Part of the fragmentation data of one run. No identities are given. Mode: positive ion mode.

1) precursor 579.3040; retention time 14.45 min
579.3074:999 393.2708:155 460.2438:153 447.2668:134 434.3138:130 447.7966:124 229.0617:119 434.2682:119 184.0933:111 296.1436:111 200.9964:90 452.9047:88 533.3106:84 339.1247:75 426.1548:71 493.1914:69 577.2122:69 361.3102:67 305.0691:65 421.8001:63

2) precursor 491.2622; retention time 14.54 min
491.2626:999 195.1361:156 365.1362:125 321.2194:119 156.1709:115 139.0724:113 478.5842:113 335.0593:108 382.2646:108 214.0693:104 360.3549:104 474.4232:104 309.7948:102 446.1954:100 158.9503:96 147.1057:94 216.1712:94 489.2610:94 125.0055:90 339.1576:90 488.4311:90 212.2179:86 264.0421:86 313.1831:80 405.1649:80 451.2818:74 366.2043:72 421.3511:72 488.2554:68 394.0714:65 421.9429:65 198.9782:63

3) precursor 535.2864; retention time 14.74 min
535.2819:999 333.0977:149 111.1115:128 295.1663:94 357.1138:94 174.9329:91 293.1243:91 336.8009:91 125.0522:84 451.7679:84 533.3706:84 234.0616:81 337.1877:78 369.1469:78 533.4441:77 289.7852:73 435.1761:73 317.2775:72 449.1818:70 305.8613:69 365.0833:67 371.1814:64 533.2192:64 302.1876:63 146.9419:61 226.9968:59 493.2888:58 296.2122:55 449.1523:53 533.2670:33

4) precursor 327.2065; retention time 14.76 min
327.2050:999 215.8723:196 117.9508:189 222.8501:178 238.8571:175 202.8523:170 233.8881:162 245.8591:150 175.0697:125 203.8756:125 213.1080:120 219.8959:120 116.9675:118 220.9229:118 192.8605:114 217.8745:114 140.8833:111 235.8786:107 258.8615:107 98.9551:105 282.2589:105 158.9541:103 186.2049:98 194.9142:98 160.8431:96 100.9480:95 226.8634:95 204.8439:93 226.0037:93 165.1034:91 187.2107:91 325.1762:91 112.0059:89 267.1456:89 154.8771:87 244.8708:87

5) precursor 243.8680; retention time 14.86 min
242.2682:999 184.1926:517 142.1502:471 167.0917:197 162.0937:141 133.9660:133 100.1035:124 135.9727:124 130.1501:119 116.9732:117 186.2062:117 144.0938:113 226.0640:113 215.0949:108 185.1228:102 148.0310:97 207.0585:95 143.1529:91 192.8638:82 124.0742:80 145.9513:77 203.8505:73 128.1388:66

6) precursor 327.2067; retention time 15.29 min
327.2061:999 233.8829:186 215.8734:132 325.1901:126 220.8524:125 325.1596:123 267.1565:109 238.8743:97 285.2803:97 202.8541:96 210.1710:93 240.8561:90 235.8772:89 194.8568:86 218.8723:86 245.8650:86 230.8775:84 126.9557:83 224.8438:83 243.8739:83 280.0703:83 144.1299:81 196.1212:81 217.8701:81 222.8543:81 251.9039:78 187.8620:75 186.2092:74 213.1031:74 223.8539:74 253.8819:73 231.8473:71 172.0512:70 179.0616:70 210.8676:70 282.3005:70

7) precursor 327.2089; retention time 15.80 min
327.2083:999 325.1951:202 220.8584:197 217.8687:184 233.8839:165 230.8574:163 210.8687:143 186.2091:136 185.8711:122 258.1765:119 81.0377:117 215.8768:117 116.0523:112 160.8570:110 235.1474:110 240.8677:109 173.0179:107 228.8763:105 186.2371:100 203.8449:100 243.8680:100 52.9766:99 188.8649:97 283.2974:97 253.8893:95 284.0909:93 232.8488:92 217.1915:90 263.8799:90 245.8617:88 253.1867:88 284.2718:88 119.9605:87 216.8723:87 117.9530:85 244.8747:85

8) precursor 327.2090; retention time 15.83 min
327.2104:999 115.9532:218 230.8530:208 325.1927:200 168.0554:185 244.8720:163 192.8618:152 262.8805:144 152.9602:140 202.8582:138 243.8712:136 256.8789:136 281.1743:132 193.8604:128 186.2077:126 161.0894:124 233.8513:124 238.8782:120 217.8704:119 230.8910:119 130.1208:115 263.8869:115 222.8705:109 240.8546:109 210.8664:107 216.8757:105 234.8892:105 109.0938:103 233.8833:103 232.8463:101 175.8483:99 231.8596:99 98.9521:95 220.8601:95 174.9769:93 220.9045:93

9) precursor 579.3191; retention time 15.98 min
579.3163:999 327.2094:300 496.3339:203 327.0612:153 395.0805:110 437.8322:108 169.0781:97 283.0585:91 374.2220:89 373.2086:83 112.0371:81 513.1464:81 428.8494:79 318.2284:77 576.3724:77 376.2130:66 344.2040:64 357.1793:64 309.1249:60 443.1220:60 413.1846:58

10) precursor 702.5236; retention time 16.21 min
339.2804:999 340.2850:258 364.2510:188 279.2607:121 561.5077:82 266.2477:58 438.2799:57 247.2358:55 280.2655:50 365.2568:49 312.2593:47 149.1264:46 337.2639:45 563.5212:44 123.1159:43 265.2487:43 266.2785:40 313.2625:40 155.0061:38 135.1141:37 111.1128:36 165.1558:36 125.1289:35 311.2509:33 219.2026:33 99.0780:31

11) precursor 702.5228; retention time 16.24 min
339.2798:999 340.2857:260 364.2516:202 294.9308:186 226.9465:160 279.2617:142 158.9590:140 311.2472:112 135.1141:108 265.2450:106 561.5031:92 337.2630:90 308.2856:87 563.5248:81 184.0680:80 266.2777:78 149.1292:75 309.2868:70 267.2784:69 365.2494:69 107.0829:63 438.2895:57 341.2859:57 562.5120:57 284.2845:52 362.9213:52 247.2338:51 266.2574:51 163.1445:45 165.1608:41 340.1617:40 277.2013:39 121.1607:38 534.8179:38 123.1114:37 151.1445:37

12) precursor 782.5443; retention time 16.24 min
146.9779:999 782.5471:765 599.4830:659 723.4705:658 577.5020:337 724.4777:321 600.4870:300 578.5018:242 184.0678:206 207.9942:76 597.4669:65 601.4891:63 725.4758:62 467.2400:49 164.9854:46 726.4860:43 526.3091:42 265.2435:41 239.2294:39 147.9797:39 579.5171:36 468.2532:33 602.4875:33 135.1151:33

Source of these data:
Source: Homo sapiens
Mass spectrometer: maXis
Method: organic extract, maXis
Material: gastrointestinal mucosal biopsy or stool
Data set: Human dataset
